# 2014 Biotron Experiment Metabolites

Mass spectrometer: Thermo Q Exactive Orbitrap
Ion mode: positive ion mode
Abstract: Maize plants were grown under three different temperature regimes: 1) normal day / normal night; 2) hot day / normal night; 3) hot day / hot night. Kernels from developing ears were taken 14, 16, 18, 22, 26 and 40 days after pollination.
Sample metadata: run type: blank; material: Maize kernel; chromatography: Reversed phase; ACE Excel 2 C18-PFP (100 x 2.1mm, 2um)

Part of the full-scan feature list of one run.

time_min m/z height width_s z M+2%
10.86 91.0296 1.0e6 1 - -
10.86 107.0607 9.5e5 2 - -
10.86 132.0563 9.0e5 2 - -
10.86 133.0642 6.2e5 2 - -
10.86 176.1051 5.6e5 4 1 -
10.86 140.0587 3.6e5 1 - -
10.86 95.0609 3.4e5 2 - -
10.86 108.0695 3.0e5 2 1 17
10.86 147.0789 2.8e5 2 1 -
10.86 110.0481 2.5e5 2 - -
10.86 112.0639 2.4e5 1 - -
10.86 86.0245 1.6e5 2 - -
10.86 83.0504 1.4e5 1 - -
10.86 100.0395 1.2e5 2 - -
10.86 99.0798 1.2e5 2 - -
10.86 126.0661 1.1e5 1 - -
10.86 106.0528 9.9e4 2 - -
10.86 71.0374 9.2e4 1 - -
10.86 212.1177 8.7e4 2 - -
10.86 95.0500 8.6e4 2 - -
10.86 111.0560 8.4e4 2 - -
10.86 171.1487 7.8e4 1 - -
10.86 174.0901 7.2e4 1 - -
10.86 95.0249 6.6e4 2 - -
10.86 104.0375 6.3e4 2 - -
10.86 97.0402 6.2e4 1 - -
10.86 126.0789 6.1e4 1 - -
10.86 119.0615 5.6e4 1 - -
10.86 137.0951 5.6e4 2 - -
10.86 83.0612 2.6e5 1 - -
10.86 108.0568 1.6e5 2 - -
10.86 202.1076 7.9e4 3 - -
10.89 95.0251 5.6e4 1 - -
10.89 202.1098 5.5e4 1 - -
10.93 83.0612 1.8e5 1 - -
10.93 71.0374 6.5e4 1 - -
10.95 176.1052 8.1e5 1 1 -
10.95 82.0453 1.1e5 1 - -
10.95 71.0374 1.0e5 1 - -
10.95 179.0933 6.0e4 1 - -
10.96 92.0379 1.1e6 1 - -
10.96 107.0608 9.8e5 1 - -
10.96 132.0564 9.6e5 1 - -
10.96 133.0643 7.0e5 1 - -
10.96 108.0696 3.2e5 1 - -
10.96 147.0791 3.0e5 1 1 -
10.96 83.0613 2.8e5 1 1 -
10.96 112.0640 2.5e5 1 - -
10.96 108.0568 2.5e5 1 - -
10.96 122.0597 2.0e5 1 - -
10.96 126.0666 1.1e5 1 - -
10.96 202.1083 1.0e5 1 - -
10.96 171.1489 9.8e4 1 - -
10.96 79.0423 8.2e4 1 - -
10.96 212.1178 8.0e4 2 - -
10.96 95.0566 6.1e5 1 - -
10.96 106.0530 9.7e4 1 - -
10.96 95.0501 8.9e4 1 - -
10.96 104.0374 6.7e4 1 - -
10.96 153.0895 6.2e4 1 - -
10.96 119.0613 5.5e4 1 - -
10.98 140.0588 3.9e5 1 1 -
10.98 95.0610 3.4e5 1 - -
10.98 121.0587 3.2e5 1 - -
10.98 86.0247 1.5e5 1 - -
10.98 83.0504 1.4e5 1 - -
10.98 111.0562 9.6e4 1 - -
10.98 174.0901 7.6e4 1 - -
10.98 137.0856 5.8e4 1 - -
10.98 118.0528 5.6e4 1 - -
10.99 80.0379 1.4e6 1 - -
10.99 92.0379 1.3e6 1 - -
10.99 91.0296 9.9e5 1 - -
10.99 83.0612 2.4e5 1 - -
10.99 105.0449 9.1e4 1 - -
10.99 95.0502 9.0e4 1 - -
10.99 71.0374 8.9e4 1 - -
10.99 95.0250 6.2e4 1 - -
10.99 97.0403 5.8e4 1 - -
10.99 127.0137 5.7e4 1 - -
11.04 126.0790 5.6e4 2 - -
11.04 132.0564 1.0e6 2 - -
11.04 107.0607 9.7e5 2 - -
11.04 133.0642 7.3e5 2 - -
11.04 176.1051 6.3e5 3 - -
11.04 83.0611 3.4e5 1 1 -
11.04 147.0789 3.3e5 2 - -
11.04 95.0609 3.3e5 2 - -
11.04 110.0481 2.8e5 2 - -
11.04 108.0570 2.3e5 1 - -
11.04 83.0504 1.7e5 1 - -
11.04 106.0529 1.2e5 2 - -
11.04 99.0799 1.2e5 2 - -
11.04 202.1080 1.0e5 2 - -
11.04 126.0663 1.0e5 2 - -
11.04 71.0374 1.0e5 2 - -
11.04 105.0450 8.8e4 2 - -
11.04 104.0375 7.3e4 1 - -
11.04 80.0379 1.6e6 2 - -
11.04 92.0379 1.5e6 2 - -
11.04 91.0296 1.1e6 2 - -
11.04 140.0586 4.4e5 2 1 -
11.04 112.0639 2.5e5 2 - -
11.04 100.0396 1.3e5 2 - -
11.04 171.1491 9.6e4 2 - -
11.04 111.0560 9.5e4 2 - -
11.04 95.0499 9.4e4 2 - -
11.04 212.1179 8.3e4 2 - -
11.04 137.0951 7.8e4 2 - -
11.04 174.0900 7.3e4 2 - -
11.04 95.0250 6.7e4 2 - -
11.04 99.0558 6.4e4 1 - -
11.04 119.0611 6.4e4 2 - -
11.04 127.0136 6.0e4 1 - -
11.11 99.0559 6.4e4 2 - -
11.11 110.0481 3.4e5 1 - -
11.11 86.0246 2.0e5 2 - -
11.11 83.0504 1.6e5 1 - -
11.11 99.0797 1.6e5 1 - -
11.11 106.0529 1.4e5 1 - -
11.11 95.0503 1.3e5 1 - -
11.11 71.0374 1.2e5 1 - -
11.11 163.0993 1.1e5 5 - -
11.11 104.0373 1.0e5 1 - -
11.11 171.1491 9.2e4 4 - -
11.11 212.1179 8.7e4 4 - -
11.11 149.0235 7.6e4 2 - -
11.11 87.0448 7.0e4 1 - -
11.11 97.0403 6.9e4 2 - -
11.11 127.0141 6.2e4 2 - -
11.11 86.0378 5.8e4 1 - -
11.11 83.0612 3.6e5 1 1 -
11.11 108.0570 2.5e5 1 - -
11.11 202.1079 1.2e5 3 - -
11.11 105.0450 1.0e5 1 - -
11.11 174.0899 9.6e4 4 - -
11.11 95.0250 6.8e4 1 - -
11.12 137.0954 8.8e4 2 - -
11.12 383.3291 5.3e4 1 - -
11.14 92.0378 1.9e6 1 - -
11.14 91.0295 1.4e6 1 - -
11.14 107.0608 1.3e6 3 - -
11.14 132.0564 1.3e6 3 - -
11.14 133.0643 9.4e5 4 - -
11.14 176.1051 8.2e5 4 1 -
11.14 140.0588 4.8e5 1 1 -
11.14 147.0789 4.8e5 1 1 -
11.14 108.0694 4.7e5 3 1 14
11.14 95.0609 4.7e5 1 - -
11.14 112.0640 3.2e5 1 - -
11.14 86.0436 1.8e5 2 - -
11.14 100.0396 1.5e5 3 - -
11.14 126.0658 1.3e5 1 - -
11.14 79.0424 1.1e5 1 - -
11.14 111.0561 1.0e5 4 - -
11.14 71.0374 9.6e4 2 - -
11.14 126.0791 9.0e4 1 - -
11.14 95.0249 9.0e4 1 - -
11.14 119.0612 7.8e4 1 - -
11.14 179.0931 7.6e4 3 - -
11.14 153.0892 6.3e4 1 - -
11.14 84.0564 6.0e4 2 - -
11.14 118.0528 5.5e4 1 - -
11.14 123.0647 2.3e5 2 - -
11.15 83.0612 2.7e5 2 - -
11.17 149.0925 2.0e5 1 - -
11.20 104.0375 7.1e4 1 - -
11.20 119.0614 6.6e4 1 - -
11.20 84.0565 5.5e4 1 - -
11.23 104.0376 9.2e4 2 - -
11.23 122.0718 5.9e4 4 - -
11.23 107.0609 1.6e6 1 - -
11.23 91.0296 1.5e6 1 - -
11.23 95.0610 5.6e5 1 - -
11.23 121.0586 4.6e5 1 - -
11.23 123.0649 4.0e5 1 - -
11.23 149.0927 3.1e5 2 - -
11.23 86.0247 1.9e5 1 - -
11.23 100.0395 1.8e5 1 - -
11.23 106.0530 1.7e5 1 - -
11.23 111.0561 1.7e5 1 - -
11.23 126.0661 1.5e5 1 - -
11.23 212.1181 1.2e5 1 - -
11.23 95.0249 1.0e5 1 - -
11.23 119.0607 9.0e4 1 - -
11.23 87.0448 6.6e4 2 - -
11.23 153.0775 5.6e4 1 - -
11.24 83.0613 4.1e5 1 1 -
11.24 108.0570 3.2e5 2 - -
11.24 71.0375 1.4e5 1 - -
11.24 95.0502 1.3e5 1 - -
11.24 110.0718 9.9e4 1 - -
11.24 153.0894 8.7e4 2 - -
11.24 97.0404 7.9e4 1 - -
11.27 171.1492 1.1e5 2 - -
11.28 132.0565 1.5e6 2 - -
11.28 176.1053 1.4e6 1 1 -
11.28 83.0569 1.3e6 2 - -
11.28 133.0643 1.2e6 2 - -
11.28 108.0696 6.0e5 2 - -
